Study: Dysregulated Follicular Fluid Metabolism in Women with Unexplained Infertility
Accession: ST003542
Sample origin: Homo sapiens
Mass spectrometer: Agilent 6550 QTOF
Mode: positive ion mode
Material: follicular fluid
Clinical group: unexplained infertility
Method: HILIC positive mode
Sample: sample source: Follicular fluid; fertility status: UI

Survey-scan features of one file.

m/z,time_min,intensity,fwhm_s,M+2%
329.1001,1.36,1.0e4,15,-
328.2083,1.36,1.0e4,27,-
343.1153,1.36,9.8e3,15,-
144.0795,1.36,9.5e3,15,-
175.0738,1.36,8.6e3,27,-
269.1727,1.36,8.6e3,15,-
359.1450,1.36,8.5e3,34,-
187.0739,1.36,8.4e3,24,-
519.1960,1.36,7.9e3,27,-
149.0596,1.36,7.6e3,28,-
391.1366,1.36,7.5e3,18,-
151.0377,1.36,7.5e3,21,-
293.1485,1.36,7.2e3,18,-
281.1051,1.36,7.1e3,18,-
331.1164,1.36,7.1e3,15,-
323.1248,1.36,7.0e3,27,-
367.2447,1.36,6.9e3,18,-
365.2289,1.36,6.6e3,18,-
349.2341,1.36,6.6e3,12,-
328.1265,1.36,6.4e3,21,-
342.1463,1.36,6.3e3,18,-
267.1436,1.36,6.2e3,11,-
145.1004,1.36,6.1e3,45,-
220.1302,1.36,6.0e3,27,-
191.0702,1.36,5.9e3,27,-
517.1838,1.36,5.7e3,12,-
387.1407,1.36,5.7e3,37,-
174.1141,1.36,5.5e3,12,-
507.1948,1.36,5.4e3,24,-
194.1031,1.36,5.3e3,11,-
141.0678,1.36,5.2e3,20,-
306.1655,1.36,5.2e3,20,-
279.0999,1.36,5.1e3,15,-
153.0541,1.36,4.4e3,28,-
203.0696,1.36,4.4e3,18,-
326.1910,1.36,3.8e3,21,-
147.0434,1.40,1.9e4,15,-
371.1642,1.40,1.5e4,11,-
184.1315,1.40,1.4e4,25,-
791.3185,1.40,1.4e4,12,-
199.0849,1.40,1.4e4,18,-
301.1141,1.40,1.3e4,12,-
553.2026,1.40,1.3e4,18,-
309.1113,1.40,1.3e4,29,-
475.2013,1.40,1.3e4,11,-
393.1517,1.40,1.2e4,15,-
904.8228,1.40,1.1e4,21,-
355.1152,1.40,1.1e4,18,-
241.1022,1.40,1.1e4,12,-
397.1611,1.40,1.1e4,28,-
198.1127,1.40,1.0e4,21,-
180.0655,1.40,1.0e4,20,-
122.0952,1.40,1.0e4,24,-
131.0480,1.40,9.3e3,21,-
537.2061,1.40,9.0e3,21,-
163.0742,1.40,8.9e3,28,-
236.1259,1.40,8.7e3,12,-
212.0987,1.40,8.0e3,25,-
551.1868,1.40,8.0e3,18,-
443.2563,1.40,8.0e3,12,-
196.1049,1.40,7.9e3,21,-
340.1257,1.40,7.7e3,24,-
165.0896,1.40,7.0e3,21,-
497.1771,1.40,6.9e3,18,-
121.0641,1.40,6.9e3,37,-
147.0795,1.40,6.6e3,21,-
283.1333,1.40,6.1e3,18,-
277.0852,1.40,6.0e3,18,-
449.1716,1.40,5.8e3,18,-
107.0482,1.40,5.8e3,39,-
451.1730,1.40,5.7e3,21,-
479.1679,1.40,5.7e3,12,-
119.0486,1.40,5.7e3,21,-
329.1349,1.40,5.5e3,28,-
188.0896,1.40,5.3e3,11,-
165.0676,1.40,5.2e3,18,-
521.2091,1.40,5.0e3,28,-
166.1214,1.40,5.0e3,20,-
277.2134,1.40,4.9e3,11,-
521.1779,1.40,4.9e3,31,-
182.0818,1.40,4.9e3,31,-
123.0790,1.40,4.8e3,31,-
125.1049,1.40,3.6e3,28,-
505.2159,1.45,1.7e4,12,-
381.1672,1.45,1.7e4,12,-
438.1883,1.45,1.3e4,21,-
515.1868,1.45,1.2e4,12,-
597.2074,1.45,1.1e4,9,-
807.6260,1.45,1.1e4,15,-
486.2086,1.45,9.3e3,15,-
537.1693,1.45,7.5e3,12,-
133.0645,1.45,7.3e3,24,-
108.0558,1.45,6.4e3,20,-
844.6782,1.45,6.4e3,15,-
225.0796,1.45,6.3e3,15,-
279.1350,1.45,6.1e3,15,-
123.0894,1.45,4.6e3,28,-
350.1722,1.45,4.4e3,15,-
200.1275,1.45,3.9e3,18,-
291.1922,1.45,3.7e3,24,-
